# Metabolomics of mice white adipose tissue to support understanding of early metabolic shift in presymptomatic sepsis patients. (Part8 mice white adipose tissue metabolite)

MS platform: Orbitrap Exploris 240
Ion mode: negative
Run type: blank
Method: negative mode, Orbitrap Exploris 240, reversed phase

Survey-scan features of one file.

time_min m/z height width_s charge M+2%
14.69 189.940 3.1e4 16 - -
14.69 557.871 3.0e4 7 - -
14.70 204.018 4.1e4 11 - -
14.70 690.749 3.4e4 11 - -
14.70 195.855 3.0e4 15 - -
14.72 318.891 3.5e4 10 - -
14.72 450.843 3.2e4 5 - -
14.72 321.872 2.9e4 5 - -
14.72 348.839 2.8e4 5 - -
14.73 132.923 6.5e4 24 - -
14.73 452.923 2.9e4 4 - -
14.74 437.814 4.2e4 31 - -
14.74 544.819 4.2e4 5 - -
14.74 128.871 3.6e4 9 - -
14.74 178.949 3.1e4 7 - -
14.75 175.962 6.7e4 11 - -
14.75 131.944 3.6e4 22 - -
14.75 250.884 3.2e4 6 - -
14.75 187.873 2.8e4 8 - -
14.75 654.720 2.7e4 5 - -
14.76 778.711 4.4e4 17 - -
14.76 222.841 3.6e4 10 - -
14.76 474.781 3.3e4 24 - -
14.76 556.720 3.0e4 10 - -
14.77 384.874 4.5e4 16 - -
14.77 86.947 3.9e4 7 - -
14.77 127.867 3.0e4 5 - -
14.77 579.810 2.8e4 5 - -
14.78 660.710 3.8e4 11 - -
14.78 482.811 3.8e4 7 - -
14.78 748.723 3.6e4 11 - -
14.78 114.949 3.4e4 11 - -
14.78 394.817 3.4e4 5 - -
14.78 147.942 3.3e4 20 - -
14.78 388.890 2.7e4 7 - -
14.79 404.954 3.8e4 7 - -
14.79 425.170 3.8e4 7 - -
14.79 591.762 3.0e4 10 - -
14.79 526.183 2.9e4 5 - -
14.79 641.777 2.7e4 7 - -
14.80 165.894 4.4e4 12 - -
14.80 305.870 4.2e4 30 - -
14.80 262.858 3.6e4 9 - -
14.80 398.887 3.4e4 12 - -
14.80 132.960 2.7e4 6 - -
14.81 327.906 3.9e4 7 - -
14.81 535.808 3.2e4 3 - -
14.83 214.880 2.9e4 6 - -
14.84 385.163 3.8e4 9 - -
14.84 119.033 2.9e4 5 - -
14.85 325.907 3.3e4 13 - -
14.85 218.868 3.2e4 6 - -
14.85 369.878 2.9e4 9 - -
14.85 321.889 2.8e4 12 - -
14.85 191.946 2.6e4 5 - -
14.86 451.808 4.1e4 9 - -
14.86 630.765 3.2e4 11 - -
14.86 96.960 2.6e4 6 - -
14.86 432.182 2.5e4 5 - -
14.87 462.877 7.9e4 7 - -
14.87 678.796 4.3e4 10 - -
14.88 195.855 3.0e4 5 - -
14.88 527.808 3.0e4 12 - -
14.89 372.901 4.2e4 9 - -
14.89 667.705 3.2e4 6 - -
14.90 494.815 3.2e4 7 - -
14.91 256.867 3.3e4 3 - -
14.91 117.000 3.0e4 6 - -
14.93 292.883 3.6e4 11 - -
14.93 193.840 3.5e4 7 - -
